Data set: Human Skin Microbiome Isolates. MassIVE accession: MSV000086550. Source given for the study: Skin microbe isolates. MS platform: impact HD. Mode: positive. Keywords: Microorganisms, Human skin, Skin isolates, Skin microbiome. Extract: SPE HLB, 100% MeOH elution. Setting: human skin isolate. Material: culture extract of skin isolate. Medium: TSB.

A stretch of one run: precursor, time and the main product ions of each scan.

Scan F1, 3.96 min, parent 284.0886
185.0485/999
167.0359/912
238.0794/260
213.0456/223
186.0522/106
168.0393/98
195.0335/90
140.0221/83
130.0363/44
239.0837/27
284.0882/24

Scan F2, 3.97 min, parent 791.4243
229.1363/999
325.1301/722
353.1254/672
183.1268/254
450.1811/160
439.2870/152
326.1317/145
354.1290/128
211.1235/121
230.1399/115
563.2717/101
258.0465/71
244.1129/71
791.4237/67
326.1949/50
535.2745/45
70.0263/45
440.2878/43
451.1864/40
564.2759/38
184.1316/31
344.1711/30
245.1017/25
116.0402/24
212.1270/24
360.1828/24
231.1419/23
86.0597/22

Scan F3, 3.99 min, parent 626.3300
273.1198/999
183.1266/768
301.1166/596
211.1241/511
206.0355/233
398.1748/192
188.0237/188
623.0316/183
274.1230/177
116.0396/146
326.1958/145
302.1191/116
70.0264/100
184.1296/96
229.1365/94
212.1274/74
399.1779/59
624.0311/42
327.1994/34
541.0090/24
207.0390/23
217.0530/22
511.2641/20

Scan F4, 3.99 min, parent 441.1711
266.1131/999
185.0486/260
267.1169/235
296.0893/225
213.0465/221
167.0357/119
248.1014/102
280.1298/70
195.0339/65
212.0627/46
297.0941/41
294.1101/40
214.0491/33
324.0866/29
249.1023/26
186.0523/24

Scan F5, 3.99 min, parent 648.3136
648.3121/999
551.2573/258
324.0865/116
505.2497/107
552.2619/90
438.1701/81
229.1366/69
348.1786/66
296.0905/59
244.1118/37
116.0396/37
217.0980/35
251.1208/34
506.2550/32
211.1237/26
183.1272/25
437.1792/25
70.0261/24
292.1885/20
297.1218/19
439.1728/19
620.3198/18
230.0941/17
245.1028/17
341.1152/17
349.1845/17
86.0594/16
553.2617/16

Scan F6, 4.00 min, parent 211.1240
169.0515/999
193.0542/909
211.1248/271
154.0485/260
138.0999/251
70.0270/235
98.0267/209
170.0547/181
167.0370/165
114.0612/157
183.1267/119
185.0479/101
168.0430/94
192.0485/84
115.0216/80
194.0568/76
86.0612/52
140.0206/49
155.1283/49
104.9784/38
194.0972/38
127.0579/37
139.0260/37
155.0470/36
166.0437/32
139.1039/32
126.0498/31
122.9962/29

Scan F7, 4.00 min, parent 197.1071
154.0478/999
98.0259/619
169.1076/441
197.1049/415
124.0825/409
70.0266/345
100.0423/211
108.0360/190
153.0428/188
141.1099/174
155.0514/151
72.0424/137
152.0810/84
136.9919/81
140.0213/78
126.0009/70
126.0466/70
195.0914/62
127.0565/60
128.0289/54
132.9294/51

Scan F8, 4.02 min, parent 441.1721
280.1297/999
266.1130/392
185.0486/311
213.0459/262
281.1329/187
167.0360/132
296.0896/91
267.1162/90
195.0337/83
308.1259/72
248.1009/44
214.0497/42
212.0621/42
186.0523/39
262.1182/29
297.0938/24
224.0609/23
282.1372/21

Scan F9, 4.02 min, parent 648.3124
648.3112/999
324.0864/349
551.2558/274
296.0889/180
229.1362/119
217.0987/112
438.1703/100
244.1119/97
505.2503/82
183.1276/61
552.2584/57
70.0266/54
348.1816/51
116.0389/49
506.2527/43
211.1252/43
437.1790/40
245.0977/37
251.1228/36
230.1361/34
120.0515/33
280.1297/31
227.0835/31
263.1231/30
326.1938/26
439.1722/26
553.2594/26
213.0677/24

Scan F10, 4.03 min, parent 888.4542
383.2207/999
229.1365/619
359.1518/268
384.2232/230
286.1614/205
244.1117/114
155.0554/84
506.2280/73
183.1261/72
230.1401/71
245.1016/65
344.1730/64
337.2128/63
360.1787/60
326.1945/56
230.0955/54
70.0265/53
627.3533/51
360.1547/50
211.1255/46
473.2687/40
116.0394/40
215.1192/39
365.2076/38
385.2285/37
287.1635/37
227.0843/32
252.1216/30

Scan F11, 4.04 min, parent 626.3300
623.0316/999
273.1196/419
183.1266/342
301.1159/253
624.0329/249
211.1239/201
541.0068/133
229.1362/117
206.0358/106
188.0235/90
116.0396/77
398.1747/68
70.0264/66
326.1939/66
274.1207/61
622.0269/61
559.0183/45
540.0049/41
212.1273/40
302.1197/38
478.9895/37
184.1301/37
476.9909/37
477.9872/35
542.0053/28
280.1316/25
399.1765/24
456.9853/24

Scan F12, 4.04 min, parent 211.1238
169.0518/999
193.0537/874
211.1246/751
154.0471/679
70.0261/552
183.1265/357
138.1004/347
98.0257/337
114.0609/284
167.0344/218
86.0611/161
185.0500/127
155.1301/121
192.0459/120
170.0541/119
153.0381/105
115.0217/94
140.0239/92
194.0586/91
92.9846/76
168.0425/70
140.1167/64
111.9963/62
141.0255/53
135.0639/50
134.9958/49
110.0289/47
148.9853/47

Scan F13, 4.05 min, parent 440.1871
280.1298/999
281.1325/265
185.0484/244
213.0461/210
167.0356/108
308.1263/77
195.0345/69
186.0508/38
214.0479/31
262.1169/29
309.1306/23
224.0623/22
266.1124/22

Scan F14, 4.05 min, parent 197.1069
154.0469/999
124.0826/668
98.0262/650
197.1064/519
169.1091/369
70.0257/300
108.0351/194
141.1108/190
153.0380/190
72.0429/189
155.0512/157
111.9947/110
100.0431/101
137.0432/94
152.0801/90
125.0840/89
120.9808/78
107.0291/69
124.9918/65
98.9417/56
94.0312/52
180.0773/52

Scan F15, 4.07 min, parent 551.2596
280.1302/999
308.1268/304
281.1335/218
264.0978/192
244.1118/110
213.0466/90
292.0943/88
309.1300/72
185.0489/61
147.0499/54
167.0362/30
195.0338/28
265.1014/28
282.1359/23

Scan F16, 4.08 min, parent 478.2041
105.0008/999
335.1387/695
231.1055/404
478.2028/369
336.1432/221
268.0566/210
267.0724/196
116.0398/165
476.2844/165
212.1073/162
106.0045/93
232.1087/87
351.1125/76
70.0271/74
250.0464/71
120.0503/62
259.1013/60
146.0074/56
475.2600/55
186.0791/54
269.0608/52
239.0778/45
475.2907/42
110.0406/37
269.1157/33
363.1319/31
166.1010/31
213.1147/31

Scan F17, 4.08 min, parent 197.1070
154.0483/999
124.0828/660
98.0257/418
70.0260/372
169.1095/333
197.1061/324
153.0378/204
72.0417/169
141.1105/130
155.0537/122
98.9420/82
180.0790/56
106.9761/50
100.0419/49
127.0588/49
108.0360/47
125.0436/43
111.9956/42
181.0600/42

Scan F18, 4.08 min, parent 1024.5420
539.2847/999
652.3698/824
392.2101/729
295.1516/723
583.3231/643
245.0960/462
511.2891/376
540.2858/341
653.3737/276
780.4288/221
355.1535/219
373.1618/211
584.3232/188
393.2140/187
455.2595/183
314.1721/182
827.4358/153
486.2684/114
512.2926/112
356.1365/104
781.4449/103
296.1540/100
342.1700/97
70.0262/90
229.1370/87
148.0325/87
326.1940/84
654.3755/84

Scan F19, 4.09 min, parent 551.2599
280.1301/999
308.1263/290
281.1331/230
264.0976/155
244.1117/98
213.0460/82
292.0948/68
185.0490/68
309.1299/66
147.0497/46
195.0330/29
167.0352/27

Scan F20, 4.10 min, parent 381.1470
105.0008/999
381.1462/252
209.0966/232
231.1055/209
146.0082/137
106.0043/81
304.1053/65
237.0940/63
163.0370/58
280.1303/54
186.0801/48
77.0026/40
213.0486/32
116.0385/31
273.1184/29
70.0257/29
332.1028/28
232.1092/25
379.2257/23
169.0496/23
240.0590/22
214.0785/22
167.0377/22
378.2162/21
110.0402/20

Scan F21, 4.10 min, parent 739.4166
229.1361/999
301.1167/763
273.1197/678
398.1745/324
183.1267/196
211.1236/168
230.1398/153
439.2841/135
302.1201/128
407.1977/110
399.1765/95
274.1221/90
644.0117/85
70.0268/70
244.1126/48
360.1809/41
116.0410/41
326.1993/40
245.0963/40
263.1230/36
206.0358/33
511.2592/32
184.1303/30
353.2181/30
344.1706/29
645.0123/28
212.1265/27
251.0856/26

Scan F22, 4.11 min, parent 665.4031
290.1725/999
262.1757/635
291.1758/201
211.1246/113
263.1788/89
229.1371/66
437.2531/48
193.1110/46
665.4055/45
244.1124/29
116.0392/27
292.1794/27
70.0261/25
183.1273/20

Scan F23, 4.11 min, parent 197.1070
154.0471/999
98.0262/478
124.0825/474
197.1070/373
70.0257/350
169.1092/343
153.0428/183
100.0428/170
72.0419/163
141.1108/144
155.0515/104
180.0802/103
124.9882/66
152.0840/54
134.9658/50
126.0510/46
116.0311/42
96.0104/41

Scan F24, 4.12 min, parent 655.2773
655.2768/999
301.1515/45
183.1261/33
244.1115/30
596.2607/28
229.1367/28
211.1237/27
329.1492/26
116.0396/21
70.0259/15
280.1295/12
283.1288/12
326.1944/12
245.0979/11
597.2640/11
426.2063/8
86.0610/7
120.0509/7
169.1089/7
233.1088/6
302.1520/6
227.0869/6
266.1112/6
234.0710/6
330.1584/6
215.1172/6
197.1095/6
217.1131/5

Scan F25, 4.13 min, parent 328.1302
298.1176/999
268.1054/908
238.0927/597
257.1016/332
259.0999/269
275.1131/242
245.1013/233
310.0839/175
289.1110/160
229.0868/127
280.1055/123
208.0798/111
269.1094/110
239.0973/110
282.0887/106
227.0897/104
215.0890/95
258.1079/82
287.1162/80
247.0981/74
250.0927/73
299.1225/71
277.1104/70
209.0874/49
236.0945/49
246.1053/48
217.0846/45
284.1049/44

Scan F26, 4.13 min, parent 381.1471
105.0009/999
238.0789/236
209.0967/192
185.0488/183
381.1489/154
213.0454/151
224.0618/150
231.1052/140
146.0080/113
167.0347/90
163.0374/76
237.0922/74
106.0051/57
186.0784/55
195.0328/53
191.0867/52
211.1230/50
267.0718/49
280.1317/46
378.2132/43
266.0770/43
304.1071/43
252.0629/39
379.2351/37
232.1080/37
130.9704/34
379.2038/33
153.0284/30

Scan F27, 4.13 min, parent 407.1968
407.1963/999
351.1318/131
352.1348/29
405.2516/24
405.2171/22
120.0508/20
211.1240/12
84.0452/12
245.1096/12
333.1677/12
110.0387/11
116.0380/11
70.0265/11
183.1298/11
280.1337/10
197.1063/10
308.1099/10
130.0340/10
112.9890/10
350.1181/10
194.0669/9
263.0637/9
182.0687/9
354.1562/9
167.0354/8
214.1012/8
156.0116/8
169.1071/8

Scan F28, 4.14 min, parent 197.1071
154.0479/999
197.1068/479
169.1103/421
70.0272/403
98.0258/355
141.1093/250
124.0842/233
153.0382/220
72.0422/157
100.0409/112
137.0424/70
180.0780/70
130.9720/53
98.9428/52
155.0527/39

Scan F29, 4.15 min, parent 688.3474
335.1398/999
363.1362/437
183.1264/420
211.1240/379
336.1415/221
326.1960/177
268.0561/125
364.1377/120
229.1366/108
460.1921/102
116.0390/70
461.1965/57
212.1275/53
184.1297/45
70.0267/43
240.0604/38
327.1994/34
337.1469/31
250.0432/24

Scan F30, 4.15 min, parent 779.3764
308.1267/999
280.1300/642
309.1300/197
472.2345/144
281.1339/122
226.1001/97
355.1514/57
229.1358/51
310.1342/31
473.2408/30
455.2049/29
198.1019/28
244.1135/22
357.1670/22

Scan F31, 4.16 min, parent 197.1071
154.0480/999
98.0269/452
124.0820/445
70.0261/333
197.1072/327
169.1093/253
153.0384/218
141.1113/215
100.0416/209
72.0418/170
155.0542/110
180.0803/95
130.9721/46
132.9283/45
111.9932/44
153.1107/43
125.0873/42
140.0222/41
170.1143/40

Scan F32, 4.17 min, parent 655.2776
655.2763/999
244.1113/144
229.1357/88
245.0997/53
280.1320/43
116.0391/41
308.1257/39
197.1078/35
147.0498/34
310.1916/32
70.0258/32
183.1261/29
344.1714/29
652.3425/29
360.1836/28
213.1395/27
248.1587/27
169.1072/26
440.2473/25
217.1121/23
326.2011/23
430.1868/22
110.0398/22
263.1246/22
150.9814/21
276.1555/21
596.2730/21
209.1092/20

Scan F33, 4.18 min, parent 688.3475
335.1392/999
363.1356/439
183.1266/392
211.1242/345
336.1415/204
326.1953/159
364.1395/121
268.0565/117
460.1919/95
229.1363/95
116.0384/80
184.1286/52
212.1277/43
70.0259/42
240.0600/38
327.1987/36
461.1941/30
250.0464/28
365.1428/25
337.1443/23
269.0575/23

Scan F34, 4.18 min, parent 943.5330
423.3549/999
441.3667/926
424.3579/330
442.3708/303
140.9907/180
147.0386/170
159.0033/151
599.3931/151
129.0254/146
217.1752/131
203.1581/129
405.3442/127
219.1564/121
163.0355/107
247.1882/94
189.1419/91
233.1732/85
221.1705/82
177.0154/80
201.1421/78
215.1609/75
383.3211/73
229.1358/69
207.1533/68
177.1399/68
195.1528/63
149.1052/59
84.9927/53

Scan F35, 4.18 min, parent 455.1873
280.1301/999
281.1326/271
296.0896/259
213.0459/254
185.0484/237
167.0360/112
212.0616/96
195.0342/74
297.0923/63
308.1268/52
186.0521/42
324.0866/38
262.1182/35
214.0488/34
282.1368/21

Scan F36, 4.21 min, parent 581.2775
581.2766/999
531.7421/874
532.2435/658
215.1198/475
324.1961/405
508.7393/289
509.2373/227
395.6859/218
523.2295/216
579.3517/212
566.3329/209
437.2733/201
467.2174/199
532.7455/183
433.1853/164
229.1353/157
467.7243/152
243.1322/149
396.1891/149
523.7355/145
418.6893/136
70.0280/131
458.7086/110
482.7196/110
410.1782/108
116.0398/108
352.1908/105
433.6867/98

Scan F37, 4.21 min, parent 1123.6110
539.2851/999
652.3701/839
344.1713/710
392.2101/655
295.1521/650
583.3233/567
511.2872/381
540.2857/377
653.3721/352
472.2354/337
780.4327/292
926.5051/267
584.3248/233
314.1743/223
781.4482/213
454.2260/169
455.2619/168
227.0825/159
393.2130/155
927.5056/147
345.1734/136
229.0983/132
1120.5529/132
455.2147/113
512.2915/112
585.3222/111
472.2823/97
342.1730/93

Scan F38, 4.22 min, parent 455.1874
280.1298/999
281.1330/244
185.0478/237
213.0459/232
167.0353/110
296.0892/104
308.1270/61
195.0330/61
212.0631/49
262.1195/36
214.0499/33
309.1255/30
116.0408/27
282.1334/25
136.0485/23
186.0502/22
148.9857/20
297.0946/20

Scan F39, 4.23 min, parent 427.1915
280.1298/999
185.0488/329
213.0459/250
281.1331/249
167.0356/146
268.0932/79
195.0338/75
212.0604/74
186.0524/61
262.1175/59
252.0595/58
308.1264/42
214.0491/34
224.0627/26

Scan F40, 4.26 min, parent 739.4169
229.1362/999
273.1197/311
301.1170/294
183.1264/167
398.1743/165
230.1396/139
211.1239/104
439.2844/70
70.0261/65
274.1233/63
302.1190/42
292.0933/40
399.1783/39
644.0078/38
264.0977/32
511.2621/27
206.0366/24
440.2881/20

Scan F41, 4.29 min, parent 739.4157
229.1360/999
301.1160/303
273.1203/258
398.1736/187
230.1388/139
183.1264/137
211.1232/119
644.0086/83
439.2828/71
70.0264/65
302.1223/64
399.1801/42
274.1222/38
264.0976/31
206.0357/31
440.2881/30
511.2621/28
342.2285/26
244.1094/24
188.0226/24
326.1946/24
391.2014/23
645.0003/21

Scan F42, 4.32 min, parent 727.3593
374.1525/999
211.1241/413
402.1483/408
183.1262/385
375.1555/251
326.1954/251
403.1520/126
307.0708/121
499.2036/95
116.0396/90
229.1371/78
212.1283/67
327.1982/63
184.1297/37
261.0598/30
500.2066/27
289.0589/24
376.1577/24
612.2943/23
279.0703/21

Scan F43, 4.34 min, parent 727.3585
374.1523/999
211.1238/406
402.1483/378
183.1266/366
375.1550/221
326.1957/187
403.1506/118
307.0702/113
116.0392/104
229.1367/72
499.2026/50
184.1301/49
327.1979/42
70.0264/41
212.1274/40
376.1576/32
308.0731/28
500.2076/27
289.0560/24
261.0598/22

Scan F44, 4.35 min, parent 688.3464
335.1393/999
363.1353/651
183.1264/588
211.1241/582
268.0563/292
336.1425/226
326.1957/203
364.1382/164
460.1924/143
116.0399/114
229.1364/82
212.1270/81
184.1297/79
250.0442/75
327.1996/47
461.1960/45
70.0261/42
269.0593/34
573.2795/31
337.1458/23

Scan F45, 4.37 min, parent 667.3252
264.0974/999
292.0942/928
293.0971/210
265.1013/177
213.0456/49
185.0477/29

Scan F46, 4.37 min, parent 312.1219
185.0484/999
167.0359/734
266.1131/621
213.0459/281
248.1012/207
195.0336/119
186.0514/117
168.0393/87
267.1159/81
140.0209/43
249.1026/38
181.0534/36
194.0502/36
214.0499/31
312.1221/25

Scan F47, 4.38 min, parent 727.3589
374.1523/999
211.1241/381
402.1484/373
183.1261/362
375.1540/257
326.1952/181
403.1509/113
229.1351/104
307.0709/94
116.0398/79
499.2036/61
212.1274/60
327.1960/50
376.1582/38
184.1281/37
500.2079/31
289.0585/30
261.0599/29
622.0303/28
70.0258/25
279.0728/23

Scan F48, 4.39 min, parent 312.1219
185.0483/999
167.0359/727
266.1128/454
213.0459/234
248.1006/164
186.0512/115
195.0333/96
168.0392/86
267.1147/66
140.0211/48
181.0528/43
214.0489/30
194.0491/29
249.1043/24

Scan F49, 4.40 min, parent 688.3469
335.1393/999
183.1264/618
363.1358/585
211.1237/547
268.0568/314
336.1423/242
326.1961/178
364.1386/156
116.0397/129
460.1915/126
229.1355/87
212.1271/80
184.1288/69
250.0441/67
70.0263/51
327.1975/50
269.0579/44
461.1953/44
337.1455/28

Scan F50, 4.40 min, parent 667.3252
264.0977/999
292.0945/965
293.0978/217
265.1003/206
213.0450/43
185.0480/31
294.1005/25
229.1354/24
360.1832/21

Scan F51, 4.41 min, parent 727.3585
374.1523/999
402.1477/479
211.1243/439
183.1263/381
375.1546/297
326.1944/254
403.1526/145
229.1375/116
307.0713/111
116.0395/101
499.2049/85
327.1987/78
184.1289/59
212.1269/53
70.0263/38
376.1606/38
261.0599/30
130.9726/27
244.1107/26
500.2036/26
404.1588/25
622.0352/24
148.9847/22
289.0533/21
